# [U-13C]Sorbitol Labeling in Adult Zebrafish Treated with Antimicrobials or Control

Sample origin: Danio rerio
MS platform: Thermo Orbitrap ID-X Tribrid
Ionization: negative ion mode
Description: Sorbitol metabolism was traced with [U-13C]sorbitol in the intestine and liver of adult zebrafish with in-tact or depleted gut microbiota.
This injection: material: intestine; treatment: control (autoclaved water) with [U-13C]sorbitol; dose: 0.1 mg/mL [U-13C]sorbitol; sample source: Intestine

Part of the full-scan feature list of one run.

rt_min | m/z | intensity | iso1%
7.57 | 187.061 | 1.1e4 | -
7.57 | 112.052 | 6.2e3 | -
7.58 | 116.972 | 1.0e4 | -
7.59 | 73.029 | 2.4e4 | -
7.59 | 94.981 | 4.7e3 | -
7.59 | 237.088 | 3.7e3 | -
7.60 | 163.024 | 5.3e3 | -
7.60 | 132.946 | 3.8e3 | -
7.61 | 173.093 | 2.3e4 | 7
7.61 | 87.009 | 8.9e3 | -
7.61 | 209.069 | 3.6e3 | -
7.62 | 135.030 | 5.0e4 | -
7.62 | 70.946 | 1.1e4 | -
7.63 | 217.035 | 6.4e3 | -
7.63 | 71.014 | 6.2e3 | -
7.63 | 117.020 | 3.4e3 | -
7.64 | 239.077 | 3.3e4 | 4
7.64 | 161.045 | 1.9e4 | 7
7.64 | 143.035 | 1.8e4 | -
7.64 | 310.096 | 1.7e4 | -
7.64 | 167.013 | 1.1e4 | -
7.64 | 215.038 | 1.0e4 | -
7.64 | 162.839 | 7.6e3 | -
7.64 | 215.026 | 6.5e3 | -
7.65 | 101.024 | 2.8e4 | -
7.65 | 180.059 | 5.9e3 | -
7.65 | 217.035 | 5.7e3 | -
7.65 | 217.038 | 4.0e3 | -
7.65 | 113.000 | 3.6e3 | -
7.66 | 113.024 | 1.3e4 | -
7.67 | 146.866 | 3.8e3 | -
7.67 | 192.958 | 3.4e3 | -
7.70 | 113.025 | 3.7e3 | -
7.71 | 96.970 | 1.1e5 | -
7.71 | 130.957 | 1.2e4 | -
7.71 | 258.182 | 1.0e4 | 18
7.71 | 260.088 | 9.7e3 | 8
7.71 | 182.930 | 4.1e3 | -
7.71 | 116.935 | 3.8e3 | -
7.72 | 160.842 | 7.5e3 | -
7.72 | 215.041 | 6.9e3 | -
7.72 | 136.863 | 4.7e3 | -
7.72 | 99.008 | 4.3e3 | -
7.73 | 96.970 | 1.1e5 | -
7.73 | 98.967 | 2.6e4 | -
7.73 | 129.019 | 1.6e4 | -
7.73 | 195.811 | 1.6e4 | -
7.73 | 169.834 | 1.3e4 | -
7.73 | 329.153 | 5.2e3 | 22
7.73 | 209.949 | 4.8e3 | -
7.74 | 226.997 | 1.3e5 | 4
7.74 | 197.808 | 2.5e4 | -
7.74 | 167.836 | 1.4e4 | -
7.74 | 191.019 | 1.1e4 | -
7.74 | 335.146 | 6.1e3 | 19
7.74 | 170.833 | 4.2e3 | -
7.74 | 296.081 | 3.7e3 | -
7.74 | 132.900 | 3.7e3 | -
7.75 | 136.892 | 3.5e4 | -
7.75 | 169.834 | 1.3e4 | -
7.75 | 199.805 | 1.0e4 | -
7.75 | 205.083 | 9.0e3 | -
7.75 | 171.832 | 7.4e3 | -
7.75 | 145.014 | 5.4e3 | -
7.75 | 132.030 | 3.4e3 | -
7.76 | 121.944 | 5.4e3 | -
7.76 | 71.014 | 3.6e3 | -
7.77 | 118.993 | 7.8e3 | -
7.77 | 136.863 | 6.3e3 | -
7.77 | 216.037 | 4.7e3 | -
7.77 | 127.015 | 4.4e3 | -
7.78 | 125.900 | 5.4e4 | 1
7.78 | 68.996 | 3.2e4 | -
7.78 | 99.009 | 3.4e3 | -
7.79 | 75.009 | 6.8e3 | -
7.79 | 151.043 | 3.4e3 | -
7.80 | 217.003 | 4.2e4 | -
7.80 | 119.947 | 2.7e4 | -
7.81 | 115.040 | 5.4e3 | -
7.81 | 122.025 | 3.5e3 | -
7.81 | 194.031 | 3.5e3 | -
7.82 | 73.029 | 3.1e4 | -
7.82 | 83.025 | 1.3e4 | -
7.82 | 134.866 | 8.1e3 | -
7.82 | 129.056 | 5.3e3 | -
7.83 | 254.015 | 1.1e4 | 7
7.83 | 127.897 | 8.2e3 | -
7.83 | 168.078 | 6.6e3 | -
7.83 | 121.029 | 5.5e3 | -
7.85 | 103.040 | 2.7e4 | 3
7.86 | 130.051 | 3.9e4 | 3
7.86 | 188.020 | 4.7e3 | -
7.87 | 297.108 | 8.1e3 | 14
7.87 | 136.863 | 4.4e3 | -
7.87 | 168.036 | 4.2e3 | -
7.89 | 166.039 | 9.6e3 | -
7.90 | 165.042 | 6.1e3 | -
7.91 | 166.040 | 4.8e3 | -
7.92 | 130.064 | 2.6e4 | -
7.93 | 212.067 | 6.2e3 | -
7.94 | 261.132 | 3.1e4 | 6
7.94 | 112.052 | 3.0e4 | -
7.95 | 392.202 | 9.8e3 | 9
7.95 | 297.110 | 3.5e3 | -
7.96 | 212.065 | 1.1e4 | -
7.96 | 131.059 | 7.9e3 | -
7.97 | 174.958 | 6.0e3 | -
7.97 | 157.125 | 5.4e3 | -
7.97 | 73.030 | 4.2e3 | -
7.98 | 142.021 | 4.6e3 | -
7.99 | 165.041 | 5.3e4 | 3
7.99 | 125.900 | 3.4e4 | -
8.00 | 283.114 | 7.6e3 | -
8.01 | 130.066 | 1.7e4 | -
8.01 | 130.066 | 5.5e3 | -
8.02 | 130.068 | 3.7e3 | -
8.03 | 226.998 | 3.7e3 | -
8.04 | 89.025 | 1.2e5 | -
8.05 | 120.038 | 9.8e3 | -
8.06 | 118.051 | 1.0e5 | -
8.06 | 117.020 | 5.4e3 | -
8.07 | 146.966 | 1.7e4 | -
8.07 | 170.043 | 5.4e3 | -
8.08 | 366.105 | 8.3e3 | 17
8.09 | 156.992 | 4.4e3 | -
8.10 | 164.038 | 4.4e3 | -
8.11 | 119.037 | 1.4e4 | -
8.11 | 300.122 | 7.7e3 | 10
8.11 | 203.060 | 6.0e3 | -
8.12 | 141.014 | 3.5e3 | -
8.13 | 292.072 | 8.9e3 | 9
8.13 | 387.166 | 6.4e3 | -
8.14 | 74.025 | 8.2e4 | -
8.15 | 242.080 | 9.1e4 | 2
8.16 | 123.902 | 1.1e5 | -
8.16 | 75.009 | 1.3e4 | -
8.16 | 203.050 | 6.4e3 | -
8.16 | 339.093 | 3.4e3 | -
8.17 | 375.154 | 9.9e3 | 16
8.18 | 74.025 | 9.8e4 | -
8.18 | 319.091 | 6.0e3 | -
8.18 | 96.970 | 4.4e3 | -
8.19 | 171.031 | 3.6e3 | -
8.20 | 200.054 | 5.2e3 | -
8.20 | 145.050 | 4.0e3 | -
8.21 | 248.975 | 4.8e3 | -
8.22 | 125.900 | 6.5e4 | -
8.23 | 120.038 | 1.7e4 | -
8.23 | 147.030 | 1.5e4 | 6
8.23 | 145.014 | 8.4e3 | -
8.23 | 129.019 | 7.7e3 | -
8.23 | 258.182 | 3.5e3 | -
8.24 | 174.957 | 2.9e4 | -
8.24 | 73.030 | 2.3e4 | -
8.24 | 203.061 | 2.2e4 | -
8.24 | 203.062 | 2.0e4 | -
8.24 | 203.059 | 1.7e4 | -
8.24 | 141.019 | 9.9e3 | -
8.24 | 147.946 | 7.4e3 | -
8.24 | 141.020 | 6.6e3 | -
8.24 | 119.038 | 6.6e3 | -
8.24 | 415.106 | 5.3e3 | 21
8.24 | 129.020 | 4.2e3 | -
8.25 | 94.981 | 2.6e4 | -
8.26 | 288.033 | 5.3e3 | -
8.26 | 113.024 | 3.7e3 | -
8.28 | 123.902 | 1.3e5 | -
8.28 | 114.936 | 3.1e4 | -
8.28 | 103.040 | 2.6e4 | -
8.28 | 230.016 | 9.5e3 | 11
8.29 | 99.009 | 6.5e4 | -
8.29 | 266.052 | 4.8e4 | 5
8.29 | 171.030 | 1.7e4 | -
8.29 | 335.050 | 1.1e4 | 14
8.29 | 87.009 | 8.1e3 | -
8.29 | 130.063 | 6.0e3 | -
8.29 | 108.012 | 4.8e3 | -
8.29 | 285.059 | 4.4e3 | 19
8.29 | 136.863 | 3.7e3 | -
8.30 | 117.019 | 1.3e4 | -
8.30 | 254.015 | 8.8e3 | -
8.30 | 257.114 | 7.3e3 | -
8.30 | 185.009 | 5.2e3 | -
8.30 | 88.004 | 4.6e3 | -
8.30 | 87.003 | 3.8e3 | -
8.31 | 280.031 | 3.7e3 | -
8.31 | 208.984 | 3.5e3 | -
8.32 | 230.018 | 6.4e3 | 17
8.32 | 87.009 | 4.8e3 | -
8.32 | 232.046 | 4.6e3 | -
8.32 | 127.040 | 3.6e3 | -
8.32 | 179.046 | 3.3e3 | -
8.33 | 259.130 | 3.4e3 | -
8.34 | 248.042 | 6.2e4 | 3
8.34 | 154.018 | 1.6e4 | -
8.34 | 292.036 | 8.0e3 | -
8.35 | 120.039 | 8.3e3 | -
8.35 | 157.125 | 4.3e3 | -
8.36 | 99.009 | 1.9e4 | -
8.36 | 328.071 | 5.4e3 | -
